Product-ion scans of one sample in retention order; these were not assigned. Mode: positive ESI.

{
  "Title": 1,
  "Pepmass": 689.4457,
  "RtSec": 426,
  "masses": [98.1140, 111.1204, 223.0861, 333.1549, 407.2029, 417.9480, 433.2068, 434.2046, 687.4333, 689.4460],
  "heights": [9.3, 10.9, 8.3, 8.3, 8.5, 8.7, 8.5, 8.9, 13.9, 100.0]
}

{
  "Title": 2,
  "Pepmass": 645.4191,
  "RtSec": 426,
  "masses": [239.0833, 281.7632, 333.1407, 427.6596, 562.1805, 582.2479, 584.7336, 602.8383, 643.3292, 645.4193],
  "heights": [5.7, 7.8, 5.8, 6.0, 5.7, 6.5, 5.8, 6.1, 6.9, 100.0]
}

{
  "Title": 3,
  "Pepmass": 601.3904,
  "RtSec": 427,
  "masses": [218.9230, 226.9465, 277.1483, 319.1288, 333.9461, 345.1539, 410.2405, 465.2142, 598.7646, 601.3928],
  "heights": [11.6, 9.3, 9.1, 10.5, 8.2, 14.1, 8.2, 9.3, 15.5, 100.0]
}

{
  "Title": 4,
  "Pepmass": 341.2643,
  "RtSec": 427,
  "masses": [105.0303, 111.9128, 163.0746, 263.1900, 267.0140, 318.8232, 318.9973, 321.0411, 339.2518, 341.2666],
  "heights": [18.4, 19.2, 19.2, 15.4, 15.4, 15.0, 12.8, 22.6, 18.4, 100.0]
}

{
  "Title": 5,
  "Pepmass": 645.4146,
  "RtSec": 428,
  "masses": [226.9517, 337.0956, 389.1787, 390.1839, 469.4688, 472.0426, 551.2236, 609.8752, 642.8799, 645.4215],
  "heights": [6.1, 10.4, 11.4, 6.2, 6.4, 7.7, 7.8, 8.1, 7.0, 100.0]
}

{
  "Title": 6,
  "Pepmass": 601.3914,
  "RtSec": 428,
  "masses": [195.7992, 345.1385, 374.0359, 445.9023, 590.0726, 598.4957, 599.3140, 599.3579, 599.6064, 601.3930],
  "heights": [9.8, 9.3, 15.1, 10.0, 8.2, 11.0, 8.2, 9.6, 9.3, 100.0]
}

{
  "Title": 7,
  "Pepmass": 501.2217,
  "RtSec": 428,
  "masses": [157.1136, 282.0401, 282.8998, 362.9182, 452.2378, 469.2230, 479.9588, 488.7545, 498.7381, 501.2236],
  "heights": [9.6, 9.2, 9.8, 9.4, 9.4, 10.9, 10.2, 9.4, 10.0, 100.0]
}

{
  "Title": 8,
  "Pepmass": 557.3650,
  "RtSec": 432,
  "masses": [179.0885, 216.9220, 393.2741, 430.9089, 457.4846, 501.2113, 553.6850, 554.0082, 555.8180, 557.3666],
  "heights": [4.3, 4.6, 4.2, 4.4, 4.3, 4.4, 4.7, 4.3, 4.3, 100.0]
}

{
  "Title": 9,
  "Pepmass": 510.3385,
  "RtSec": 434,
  "masses": [226.9464, 244.1103, 288.9073, 306.8821, 386.1232, 397.6557, 403.7915, 470.3193, 508.3242, 510.3387],
  "heights": [4.2, 5.1, 4.9, 3.5, 4.0, 3.6, 4.4, 4.0, 5.1, 100.0]
}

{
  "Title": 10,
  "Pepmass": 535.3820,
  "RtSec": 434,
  "masses": [111.0448, 128.9523, 131.0765, 265.8799, 283.2613, 284.2657, 297.1661, 335.1873, 365.1250, 533.3239],
  "heights": [17.3, 15.9, 15.9, 13.8, 100.0, 47.4, 32.5, 14.9, 14.5, 23.9]
}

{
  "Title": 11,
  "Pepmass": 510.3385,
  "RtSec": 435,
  "masses": [125.0760, 262.2892, 268.9716, 293.3045, 320.2135, 356.2077, 358.6536, 358.7893, 463.8104, 510.3372],
  "heights": [11.9, 10.6, 10.6, 11.6, 11.9, 11.1, 11.9, 11.3, 11.9, 100.0]
}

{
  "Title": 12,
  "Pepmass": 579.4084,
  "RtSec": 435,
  "masses": [87.0735, 99.0465, 111.0404, 218.0987, 244.0383, 281.0552, 283.2623, 284.2637, 285.2714, 473.3448],
  "heights": [12.8, 12.8, 21.4, 12.8, 15.1, 12.5, 100.0, 72.4, 22.1, 12.8]
}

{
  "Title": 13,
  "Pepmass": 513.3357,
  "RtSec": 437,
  "masses": [96.9659, 148.0620, 150.0717, 194.0736, 277.0949, 315.1515, 510.3444, 510.3798, 511.3286, 513.3424],
  "heights": [14.7, 15.0, 17.1, 14.3, 13.0, 15.0, 42.3, 19.5, 41.0, 100.0]
}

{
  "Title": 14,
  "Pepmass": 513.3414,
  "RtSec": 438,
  "masses": [276.7173, 294.2087, 434.1082, 457.1862, 495.7583, 497.3283, 510.3411, 511.3162, 511.3461, 513.3408],
  "heights": [23.3, 21.2, 25.4, 27.5, 21.7, 20.6, 43.4, 79.3, 23.3, 100.0]
}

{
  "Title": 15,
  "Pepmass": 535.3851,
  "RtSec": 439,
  "masses": [111.0444, 173.0905, 256.0445, 283.2650, 284.2659, 285.2760, 309.6914, 379.2234, 397.2386, 473.3692],
  "heights": [24.6, 13.8, 14.6, 100.0, 21.5, 15.8, 20.1, 13.8, 15.8, 18.9]
}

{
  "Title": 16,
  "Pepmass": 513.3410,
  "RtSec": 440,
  "masses": [143.1030, 148.0620, 226.9551, 259.0951, 312.2607, 368.2744, 384.9464, 510.3735, 511.3272, 513.3356],
  "heights": [16.9, 22.0, 16.9, 16.9, 14.9, 15.7, 20.8, 18.4, 22.4, 100.0]
}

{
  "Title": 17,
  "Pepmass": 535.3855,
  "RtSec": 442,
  "masses": [155.0677, 164.0976, 199.0516, 235.1109, 283.2646, 284.2635, 327.2252, 473.3501, 517.3616, 518.3904],
  "heights": [15.3, 16.5, 18.1, 16.2, 100.0, 36.8, 15.3, 22.1, 19.3, 17.1]
}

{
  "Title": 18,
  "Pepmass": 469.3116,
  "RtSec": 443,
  "masses": [158.9626, 169.2158, 226.0684, 329.7287, 434.1909, 466.2398, 466.2914, 467.2994, 467.7994, 469.3134],
  "heights": [8.8, 7.8, 9.1, 7.0, 7.3, 9.1, 8.3, 14.2, 7.5, 100.0]
}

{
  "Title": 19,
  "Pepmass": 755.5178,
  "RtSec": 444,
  "masses": [205.1091, 283.2641, 645.4094, 689.4446, 690.4204, 690.4506, 691.4568, 736.6173, 751.7059, 753.8597],
  "heights": [18.6, 30.4, 21.5, 100.0, 27.1, 22.3, 20.2, 23.5, 25.9, 23.1]
}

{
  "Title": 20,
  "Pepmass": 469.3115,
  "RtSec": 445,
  "masses": [214.9561, 291.0081, 327.1964, 331.7665, 353.1939, 448.1787, 466.7857, 467.2939, 467.7753, 469.3105],
  "heights": [5.8, 5.0, 5.9, 5.0, 8.5, 7.6, 5.2, 10.1, 5.3, 100.0]
}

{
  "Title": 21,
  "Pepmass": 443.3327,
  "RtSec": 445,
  "masses": [220.9829, 228.1921, 235.1215, 333.1440, 373.8933, 376.9631, 421.8911, 441.2490, 443.3333],
  "heights": [7.7, 15.7, 15.0, 10.8, 10.1, 11.5, 10.1, 10.8, 100.0]
}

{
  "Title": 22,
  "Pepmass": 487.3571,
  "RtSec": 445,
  "masses": [177.1120, 312.2992, 366.9255, 470.1933, 470.3617, 485.0563, 485.1058, 485.1659, 485.2843, 487.3557],
  "heights": [21.1, 30.6, 32.0, 33.3, 29.9, 18.4, 25.2, 37.4, 26.5, 100.0]
}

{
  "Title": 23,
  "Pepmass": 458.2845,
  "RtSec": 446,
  "masses": [174.0160, 214.1342, 219.1524, 249.7774, 264.8389, 394.9688, 440.2715, 441.2870, 455.2179, 458.2841],
  "heights": [10.8, 6.3, 6.5, 8.1, 6.3, 12.0, 6.1, 6.3, 9.0, 100.0]
}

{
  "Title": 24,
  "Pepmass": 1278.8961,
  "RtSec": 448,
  "masses": [390.2633, 391.2610, 408.2734, 434.2534, 452.2681, 458.2795, 865.5797, 866.5635, 871.5870, 1278.8962],
  "heights": [64.9, 26.0, 35.4, 27.6, 53.2, 100.0, 70.1, 27.9, 37.7, 48.4]
}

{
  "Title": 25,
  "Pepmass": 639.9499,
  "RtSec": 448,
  "masses": [149.0688, 173.0878, 333.1445, 390.2717, 408.2805, 414.3212, 415.3202, 452.2701, 623.4305, 639.9462],
  "heights": [17.8, 18.5, 24.3, 33.9, 17.5, 100.0, 32.5, 32.5, 22.6, 39.0]
}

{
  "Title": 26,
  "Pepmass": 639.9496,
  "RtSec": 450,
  "masses": [109.0944, 148.0582, 199.0966, 333.1432, 396.3189, 414.3206, 415.3255, 470.2715, 623.4477, 637.8926],
  "heights": [25.9, 44.0, 22.2, 39.8, 20.4, 100.0, 31.5, 23.6, 32.9, 25.9]
}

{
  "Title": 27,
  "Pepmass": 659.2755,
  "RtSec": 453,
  "masses": [265.3148, 333.1436, 334.1486, 348.8008, 349.0648, 349.1193, 350.1198, 351.2615, 353.2720, 517.1397],
  "heights": [8.9, 12.1, 16.4, 8.9, 13.3, 100.0, 53.2, 9.8, 9.4, 10.0]
}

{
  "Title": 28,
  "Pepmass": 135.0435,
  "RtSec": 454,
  "masses": [79.6766, 107.0477, 107.8007, 108.6434, 135.0427],
  "heights": [8.8, 15.6, 13.1, 13.1, 100.0]
}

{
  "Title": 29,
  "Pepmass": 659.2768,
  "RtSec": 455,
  "masses": [164.0617, 333.1428, 349.1182, 350.1187, 351.1295, 352.2552, 353.2654, 354.2679, 355.1563, 500.8090],
  "heights": [11.8, 31.0, 100.0, 36.5, 12.5, 11.4, 18.1, 13.1, 11.2, 11.2]
}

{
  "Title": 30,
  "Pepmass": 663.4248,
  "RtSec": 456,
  "masses": [316.2514, 333.1469, 334.1461, 350.1210, 351.1591, 352.1215, 353.2643, 630.1097, 661.0573, 661.2979],
  "heights": [22.6, 100.0, 41.4, 31.7, 23.1, 33.6, 62.5, 25.5, 24.0, 25.5]
}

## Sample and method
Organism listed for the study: Homo sapiens
Acquired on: maXis
Preparation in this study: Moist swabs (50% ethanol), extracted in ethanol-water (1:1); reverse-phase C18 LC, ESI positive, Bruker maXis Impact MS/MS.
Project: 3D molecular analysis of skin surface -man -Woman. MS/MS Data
